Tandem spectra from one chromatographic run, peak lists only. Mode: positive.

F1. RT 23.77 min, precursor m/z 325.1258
100.9297 12
100.9903 37
105.0258 8
115.9608 74
116.0195 9
119.0760 23
130.9719 41
131.0210 11
131.1095 7
135.8770 7
144.9155 64
145.0280 13
150.9041 7
160.9116 11
176.9612 71
180.8997 7
184.8983 32
186.9107 44
188.9694 5
190.0708 36
202.9056 100
204.8954 49
210.0320 18
212.8372 6
222.0990 15
222.1376 8
233.8741 35
303.0783 7

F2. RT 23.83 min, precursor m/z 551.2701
100.0477 100
103.0219 13
117.0164 31
136.0716 9
143.0879 4
155.0658 4
178.9756 7
185.7789 3
223.1442 19
233.0757 6
237.1325 4
243.1186 25
261.0829 15
283.8448 30
287.0957 16
290.9082 18
327.8000 8
377.1051 5
405.6671 5
406.1746 3
417.6999 4
434.4879 4
457.1396 9
468.9933 5
508.0531 3
508.3628 3
513.2081 3
539.1219 6

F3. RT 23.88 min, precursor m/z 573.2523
100.0443 1
113.0579 2
140.0492 1
181.0790 1
221.0719 2
253.1027 3
255.1212 1
271.1108 4
289.1191 2
325.1314 1
343.1374 34
343.3932 2
344.1424 8
357.1494 1
429.2014 2
485.2007 2
501.2305 13
502.2377 3
573.2544 100

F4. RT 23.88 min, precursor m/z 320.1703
100.0420 100
101.0472 34
103.1238 14
110.9864 6
111.0366 16
111.0900 11
114.9997 6
120.0575 6
120.0753 7
125.0660 12
134.0790 8
142.9173 26
143.0903 24
144.9132 25
158.8935 12
164.8290 27
169.0899 11
188.9767 11
194.8754 7
202.8634 12
213.8489 10
217.0489 40
220.9159 53
244.8757 7
245.1106 15
256.8287 32
272.9433 7
288.9945 6

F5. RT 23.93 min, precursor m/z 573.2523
140.0667 2
253.1006 3
254.0968 1
255.0978 1
271.1118 3
325.1341 2
343.1358 24
343.8298 1
344.1405 4
347.0301 1
413.1861 1
457.1968 1
485.1953 3
501.2332 13
502.2383 5
503.2358 2
573.2516 100

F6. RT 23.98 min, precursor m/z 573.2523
247.0648 2
253.1000 2
271.1123 3
272.1185 3
325.1247 3
343.1378 33
344.1437 3
357.0962 1
485.1988 2
501.2316 12
502.2376 5
573.2522 100

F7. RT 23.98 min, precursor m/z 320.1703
100.0434 100
100.1060 9
100.9229 14
101.9926 10
107.0086 14
109.0591 6
122.9386 15
122.9642 6
125.0566 13
127.0756 58
128.9074 23
132.9182 5
140.9216 44
142.9049 20
144.8945 6
154.8090 6
164.9097 7
171.0671 24
176.9656 5
192.1108 8
202.9208 7
214.8497 19
224.7424 22
240.8272 5
248.1557 7
302.9067 5
304.3455 5
306.3613 9

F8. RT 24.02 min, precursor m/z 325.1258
107.8724 10
108.0438 10
109.0733 22
118.8356 7
125.8846 74
139.0757 8
156.8878 50
159.0777 71
159.1311 13
172.8645 40
185.0545 8
193.8072 7
202.9048 12
215.8660 16
220.9232 100
220.9649 18
234.7716 8
241.9301 8
251.0067 8
255.1716 11
255.8214 20
257.1384 7
291.7429 8
301.2473 9
308.9968 12
312.2455 9

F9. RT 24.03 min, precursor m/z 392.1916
100.0470 100
100.1143 3
101.0461 17
123.0712 8
144.9270 14
144.9577 3
175.0630 8
206.0607 4
210.8342 4
212.8926 4
213.0499 12
216.1808 6
256.8303 16
292.2021 3

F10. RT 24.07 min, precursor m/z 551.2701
100.0469 100
100.1063 11
102.9406 5
115.0404 5
115.8591 6
129.1155 6
161.1222 5
164.9584 7
187.0506 8
192.1043 16
197.0505 18
215.0492 19
250.8624 10
250.8912 4
254.0602 48
275.3351 6
283.7715 6
302.3203 5
323.1158 15
357.7820 15
360.8835 6
369.7260 5
399.8885 12
403.1000 7
423.6847 5
447.5094 4
508.9826 6
519.6540 5

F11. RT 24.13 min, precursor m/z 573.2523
143.0668 2
253.1013 2
271.1167 4
272.1112 3
325.1286 3
343.1361 35
344.1429 3
345.1454 1
404.0557 2
485.1988 3
501.2288 16
502.2330 5
573.2513 100

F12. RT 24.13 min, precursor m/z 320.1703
100.0441 100
100.1012 10
100.1286 3
100.9365 22
102.0770 7
103.0725 9
109.0200 6
111.0779 5
115.0518 7
125.0566 13
128.9470 11
138.9514 23
153.0472 13
157.1381 4
159.1213 3
159.8369 4
176.8762 13
186.0662 5
186.8830 5
191.1044 15
222.8845 13
228.8536 4
285.3296 3

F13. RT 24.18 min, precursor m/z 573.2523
100.0492 1
253.1003 1
271.1146 5
272.1245 1
289.1274 2
325.1266 2
343.1358 30
344.1410 7
345.1451 4
413.1675 1
485.1862 3
486.1887 1
501.2274 19
502.2306 3
573.2515 100

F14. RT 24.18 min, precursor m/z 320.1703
100.0496 100
101.0474 40
102.9995 7
103.9526 15
122.9805 7
140.9188 8
156.8915 20
156.9259 3
171.0747 9
171.1113 3
172.9330 5
191.0816 6
202.9061 23
214.8510 11
235.1137 3
251.8150 6
276.1297 26
285.2116 3
315.8878 3

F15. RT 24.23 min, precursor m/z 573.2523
138.0628 2
152.0435 1
253.1001 2
271.1151 6
325.1263 1
343.1356 36
343.3510 1
344.1389 4
486.1971 1
501.2297 13
502.2294 5
503.2047 2
503.2498 2
573.2511 100

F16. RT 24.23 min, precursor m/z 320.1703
100.0029 5
100.0478 100
100.0949 4
101.0658 34
102.1196 6
102.8639 4
168.0818 15
168.1192 5
170.9460 19
179.0388 18
194.0852 19
202.9160 9
203.0842 8
203.1425 3
204.0824 4
220.9217 14
221.0493 3
241.8078 10
252.0937 18
253.1335 3
305.1500 8

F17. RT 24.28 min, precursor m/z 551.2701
100.0485 100
100.9817 4
109.0915 6
145.0989 11
155.0103 12
178.8421 4
178.9531 3
179.0292 11
197.1364 7
198.1254 40
208.0699 6
208.1117 3
214.9162 5
219.1034 19
304.9887 20
348.7533 5
411.0860 11
429.7434 19
482.7230 6
483.9156 3
548.0375 6

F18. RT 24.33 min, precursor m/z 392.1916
100.0471 100
101.0567 4
115.0065 8
133.0688 5
141.0707 8
151.0363 10
197.0705 3
202.1033 10
216.9044 4
218.0359 4
234.9382 4
252.0903 3
269.7879 6
271.1624 9
292.8356 14
312.0590 6

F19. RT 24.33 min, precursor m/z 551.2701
100.0472 100
100.0943 11
100.1172 4
101.0504 25
116.0378 4
163.0432 31
168.8681 5
176.0458 28
189.2043 5
192.8995 4
195.1081 9
235.9396 5
251.7964 5
258.2108 15
284.2746 5
297.0555 13
323.1631 15
374.2250 8
375.1462 22
418.9137 9
423.1168 8
466.4333 5

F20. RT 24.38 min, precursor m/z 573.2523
185.1158 1
271.1103 3
325.1297 1
343.1367 24
344.1400 6
344.7297 1
345.1393 2
345.1840 1
413.1822 1
414.1945 1
418.7714 1
485.2079 1
501.2364 10
502.2419 8
573.2522 100

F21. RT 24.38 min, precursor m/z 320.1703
100.0473 100
100.9900 6
101.0452 19
109.0215 15
130.0019 9
130.0747 9
130.8244 7
135.0427 6
138.0170 27
140.9136 18
153.0275 15
158.9020 6
161.9035 6
171.9226 6
174.1245 7
174.8612 11
182.9027 11
190.0735 3
190.8855 10
200.8984 10
200.9353 7
202.9014 12
210.8955 36
210.9622 3
213.9097 5
222.9449 3
275.0084 16

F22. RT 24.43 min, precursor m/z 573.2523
253.1069 1
271.1140 5
325.1225 3
343.1382 34
344.1399 7
345.1305 1
413.1667 1
429.2178 1
485.1908 1
501.2307 20
502.2263 3
503.2287 2
504.6131 1
573.2540 100

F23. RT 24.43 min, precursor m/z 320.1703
100.0126 7
100.0468 100
100.1166 6
100.9964 6
101.0517 22
101.0818 7
102.0573 7
108.8923 9
118.0451 13
118.0910 4
124.9445 5
125.0683 4
130.8880 17
131.0882 18
140.0038 17
143.1256 3
172.1048 3
172.9255 9
189.0902 5
202.9153 8
212.0200 23
284.2310 4

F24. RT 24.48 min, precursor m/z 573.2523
271.1129 2
272.1191 2
325.1262 4
343.1369 34
344.1403 5
345.1444 1
485.2012 3
501.2360 12
502.2397 4
573.2524 100

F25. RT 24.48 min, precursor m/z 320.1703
100.0463 100
100.8843 3
101.0450 25
101.8527 4
116.9736 16
117.0075 4
123.0465 3
124.0676 8
125.0603 11
127.9551 5
153.0131 20
153.0669 28
178.0790 9
182.9123 6
184.0654 10
184.1340 4
198.7836 3
202.9091 7
212.8650 10
229.0457 6
232.0610 4
243.8870 18
243.9641 5
264.0784 4
316.2793 6

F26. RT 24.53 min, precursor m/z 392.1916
100.0448 100
100.9725 9
101.0507 13
104.1435 5
109.1037 38
116.9652 12
136.0650 11
136.9286 73
145.9241 7
161.9043 6
179.0224 14
189.1365 4
203.0203 32
214.8362 17
228.9029 47
236.8733 13
236.9472 5
269.8046 9
275.7838 12
304.8185 13
304.9948 6
317.1963 4
327.1893 16
327.2509 5
340.1682 19
346.7004 10
351.0411 5
383.8317 5

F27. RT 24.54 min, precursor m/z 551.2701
100.0460 100
100.8686 13
101.9145 12
116.0596 12
130.1091 13
133.0833 23
134.8307 6
152.8494 5
223.1085 12
231.0672 7
244.8667 35
255.1626 9
283.8266 18
304.0930 5
320.8804 43
325.1494 5
325.1882 5
342.1013 7
349.0709 14
365.3610 8
397.1685 6
405.0915 12
405.1389 7
447.2065 8
466.5085 6
497.0584 10
502.1852 6
535.1525 24

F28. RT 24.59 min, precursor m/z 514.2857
100.0129 5
100.0507 100
100.1126 6
106.9023 5
161.0512 6
170.9702 38
189.0005 14
198.8985 6
199.1402 12
206.1796 5
215.1300 10
225.0828 19
225.1431 5
233.1370 47
245.1272 24
273.1301 5
289.7443 7
298.9684 15
323.9423 11
328.3391 4
347.9056 6
355.1885 6
373.6826 4
385.9862 4
390.8263 16
397.1798 8
427.5136 6
490.3145 4

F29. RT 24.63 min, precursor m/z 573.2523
253.1136 1
271.1140 9
272.1127 1
325.1271 3
326.1218 1
343.1369 42
344.1420 9
485.1979 2
501.2333 13
502.2336 5
503.2332 2
573.2524 100

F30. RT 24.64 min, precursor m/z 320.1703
100.0480 100
107.9295 11
107.9592 6
115.0698 10
120.9731 5
123.0767 17
125.0564 25
135.1280 4
140.9536 11
157.0810 3
157.1183 5
162.9090 4
163.0106 11
168.8876 13
184.1494 8
188.9032 5
194.0774 22
194.1197 3
202.9072 34
220.9157 10
256.8246 6
276.0263 12
276.2126 7
276.7579 4

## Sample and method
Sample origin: Homo sapiens
Acquired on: 6530 QTOF
Time: 3 h
Data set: sildenafil human invitro metabolites as time
Tags: sildenafil, metabolism
